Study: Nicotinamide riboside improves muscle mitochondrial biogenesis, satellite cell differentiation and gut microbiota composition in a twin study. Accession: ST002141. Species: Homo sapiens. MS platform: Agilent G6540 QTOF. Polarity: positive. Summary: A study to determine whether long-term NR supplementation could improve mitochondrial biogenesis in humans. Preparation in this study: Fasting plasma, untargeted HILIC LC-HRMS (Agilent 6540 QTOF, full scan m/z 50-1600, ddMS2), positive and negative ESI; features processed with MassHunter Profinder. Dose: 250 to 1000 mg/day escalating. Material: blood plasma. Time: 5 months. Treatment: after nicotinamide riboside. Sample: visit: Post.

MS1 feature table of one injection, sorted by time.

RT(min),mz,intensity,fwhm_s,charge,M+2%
4.42,289.293,6.6e2,17,-,-
4.42,226.180,6.5e2,6,-,-
4.42,150.126,4.9e2,6,-,-
4.42,436.332,4.7e2,5,-,-
4.42,198.159,4.7e2,14,-,-
4.42,312.157,4.6e2,13,-,-
4.42,665.463,4.5e2,21,-,-
4.43,239.147,7.3e2,6,-,-
4.43,208.134,6.8e2,12,-,-
4.43,754.618,5.5e2,32,-,-
4.43,234.221,4.5e2,22,-,-
4.43,211.145,4.3e2,8,-,-
4.44,132.065,5.2e2,20,-,-
4.45,311.312,7.0e2,5,-,-
4.45,398.368,3.5e2,5,-,-
4.45,659.510,3.4e2,16,-,-
4.46,127.086,5.3e2,21,-,-
4.46,352.213,5.1e2,16,-,-
4.46,123.089,4.2e2,12,-,-
4.46,209.141,4.0e2,4,-,-
4.46,202.144,4.0e2,9,-,-
4.47,236.938,6.1e2,7,-,-
4.47,358.089,5.7e2,7,-,-
4.47,392.245,4.8e2,7,-,-
4.47,309.298,4.7e2,5,-,-
4.47,142.049,4.4e2,13,-,-
4.47,284.328,3.6e2,6,-,-
4.47,131.929,3.4e2,6,-,-
4.47,288.088,3.3e2,3,-,-
4.48,224.095,6.1e2,16,-,-
4.49,222.113,6.6e2,9,-,-
4.49,383.393,6.3e2,3,-,-
4.49,115.087,6.1e2,7,-,-
4.49,179.127,5.3e2,6,-,-
4.49,436.338,4.5e2,11,-,-
4.50,165.113,5.1e2,8,-,-
4.50,141.102,4.7e2,15,-,-
4.50,213.141,4.7e2,12,-,-
4.50,197.128,4.6e2,7,-,-
4.50,378.325,4.5e2,5,-,-
4.51,114.064,6.9e2,4,-,-
4.51,386.122,5.7e2,25,-,-
4.51,202.180,4.8e2,20,-,-
4.51,80.947,4.8e2,10,-,-
4.51,243.134,4.1e2,7,-,-
4.52,781.637,6.9e2,29,-,-
4.52,114.091,5.8e2,7,-,-
4.52,351.328,4.7e2,6,-,-
4.53,679.513,4.9e2,6,-,-
4.53,157.170,4.9e2,28,-,-
4.53,279.162,3.9e2,8,-,-
4.53,250.179,3.7e2,6,-,-
4.54,172.956,6.0e2,16,-,-
4.54,266.105,4.8e2,10,-,-
4.54,125.073,4.5e2,7,-,-
4.54,153.139,3.9e2,4,-,-
4.54,288.086,3.4e2,2,-,-
4.55,310.134,6.8e2,17,-,-
4.55,604.379,6.3e2,5,-,-
4.55,385.349,5.7e2,13,-,-
4.55,242.221,5.6e2,12,-,-
4.55,181.169,4.5e2,9,-,-
4.55,312.238,4.5e2,4,-,-
4.55,196.126,4.4e2,12,-,-
4.55,675.671,3.6e2,7,-,-
4.55,794.644,3.4e2,17,-,-
4.55,372.273,3.4e2,5,-,-
4.56,316.321,5.7e2,12,-,-
4.56,285.294,4.6e2,10,-,-
4.56,313.367,4.2e2,4,-,-
4.57,178.124,5.4e2,7,-,-
4.57,679.509,5.3e2,29,-,-
4.57,268.156,5.1e2,23,-,-
4.57,272.256,4.7e2,6,-,-
4.58,156.113,7.0e2,34,-,-
4.58,283.175,5.3e2,12,-,-
4.58,149.023,4.1e2,10,-,-
4.59,199.130,6.9e2,8,-,-
4.59,139.050,4.7e2,27,-,-
4.59,394.163,4.3e2,15,-,-
4.59,224.175,4.2e2,8,-,-
4.60,282.278,4.6e2,6,-,-
4.60,300.290,4.0e2,6,-,-
4.61,223.216,6.1e2,5,-,-
4.61,453.398,5.1e2,17,-,-
4.61,131.162,4.8e2,18,-,-
4.61,186.121,3.9e2,7,-,-
4.61,354.340,3.8e2,6,-,-
4.61,214.179,3.5e2,6,-,-
4.62,381.340,6.9e2,3,-,-
4.62,92.933,5.1e2,34,-,-
4.62,517.393,3.6e2,6,-,-
4.63,923.012,5.4e2,13,-,-
4.63,541.449,4.8e2,15,-,-
4.63,59.060,4.7e2,12,-,-
4.63,158.961,4.7e2,7,-,-
4.64,392.244,5.0e2,10,-,-
4.64,125.071,4.3e2,9,-,-
4.65,209.137,7.8e2,7,-,-
4.65,128.081,5.2e2,9,-,-
4.65,138.091,4.8e2,5,-,-
4.65,213.194,4.8e2,15,-,-
4.65,688.518,4.0e2,32,-,-
4.65,194.148,3.8e2,6,-,-
4.65,343.295,3.8e2,9,-,-
4.66,358.092,5.6e2,27,-,-
4.66,181.169,5.4e2,6,-,-
4.66,150.112,5.2e2,15,-,-
4.66,262.253,4.6e2,14,-,-
4.66,469.396,4.6e2,6,-,-
4.66,586.448,4.0e2,2,-,-
4.66,755.617,3.6e2,32,-,-
4.67,378.323,5.3e2,23,-,-
4.67,181.133,3.6e2,4,-,-
4.67,140.081,3.4e2,12,-,-
4.68,223.154,7.0e2,16,-,-
4.68,432.279,5.0e2,23,-,-
4.68,213.140,4.8e2,6,-,-
4.68,311.309,4.7e2,4,-,-
4.68,122.055,4.2e2,14,-,-
4.68,251.155,4.2e2,11,-,-
4.68,356.078,4.0e2,5,-,-
4.69,497.422,7.0e2,31,-,-
4.69,312.235,3.7e2,4,-,-
4.70,237.232,6.4e2,19,-,-
4.70,662.497,4.5e2,18,-,-
4.70,566.567,4.0e2,2,-,-
4.70,406.200,3.4e2,10,-,-
4.70,180.102,3.4e2,4,-,-
4.71,166.085,4.5e2,4,-,-
4.73,225.128,4.7e2,7,-,-
4.73,384.291,3.7e2,5,-,-
4.74,173.079,6.9e2,7,-,-
4.74,210.160,6.9e2,4,-,-
4.74,430.161,5.3e2,19,-,-
4.74,659.511,4.6e2,5,-,-
4.75,413.265,6.6e2,8,-,-
4.75,90.977,5.5e2,6,-,-
4.75,406.327,5.3e2,5,-,-
4.75,285.299,4.1e2,18,-,-
4.76,344.228,5.1e2,5,-,-
4.76,414.272,5.0e2,5,-,-
4.76,197.130,4.4e2,16,-,-
4.76,256.264,4.4e2,4,-,-
4.76,162.126,4.1e2,8,-,-
4.77,469.391,7.0e2,31,-,-
4.77,250.177,5.5e2,10,-,-
4.77,152.946,4.8e2,3,-,-
4.78,272.232,7.8e2,35,-,-
4.78,80.948,6.9e2,8,-,-
4.78,165.111,4.7e2,21,-,-
4.78,709.504,4.1e2,11,-,-
4.78,685.436,3.7e2,5,-,-
4.78,347.314,3.6e2,4,-,-
4.79,337.145,7.1e2,8,-,-
4.79,288.229,4.9e2,12,-,-
4.79,228.232,3.7e2,7,-,-
4.80,227.154,6.6e2,6,-,-
4.80,309.297,4.2e2,9,-,-
4.81,114.091,5.5e2,9,-,-
4.81,128.081,4.4e2,5,-,-
4.81,484.379,3.7e2,4,-,-
4.81,181.169,3.5e2,4,-,-
4.81,352.306,3.5e2,6,-,-
4.82,111.092,5.2e2,6,-,-
4.82,274.274,4.6e2,6,-,-
4.82,229.104,4.2e2,6,-,-
4.82,126.055,3.9e2,4,-,-
4.82,283.174,3.7e2,13,-,-
4.82,88.076,3.4e2,7,-,-
4.83,208.134,7.1e2,10,-,-
4.83,210.162,6.4e2,14,-,-
4.83,470.434,3.9e2,7,-,-
4.84,199.131,7.4e2,9,-,-
4.85,234.998,5.1e2,8,-,-
4.85,242.221,4.7e2,13,-,-
4.85,142.051,4.7e2,5,-,-
4.85,198.156,4.4e2,7,-,-
4.85,281.194,4.4e2,4,-,-
4.86,155.117,4.9e2,10,-,-
4.86,688.510,3.7e2,5,-,-
4.86,183.147,3.6e2,4,-,-
4.87,256.175,6.8e2,22,-,-
4.87,351.331,6.6e2,13,-,-
4.87,276.194,6.2e2,5,-,-
4.87,251.152,4.5e2,5,-,-
4.87,236.940,4.0e2,9,-,-
4.87,103.050,3.7e2,7,-,-
4.87,124.039,3.6e2,9,-,-
4.87,113.108,3.6e2,10,-,-
4.88,311.311,7.2e2,10,-,-
4.89,541.448,6.1e2,4,-,-
4.89,171.149,4.2e2,7,-,-
4.89,234.221,4.1e2,10,-,-
4.89,303.134,3.7e2,4,-,-
4.90,794.646,4.6e2,11,-,-
4.90,289.290,4.1e2,5,-,-
4.90,152.071,3.8e2,9,-,-
4.91,408.181,6.3e2,13,-,-
4.91,300.202,6.0e2,6,-,-
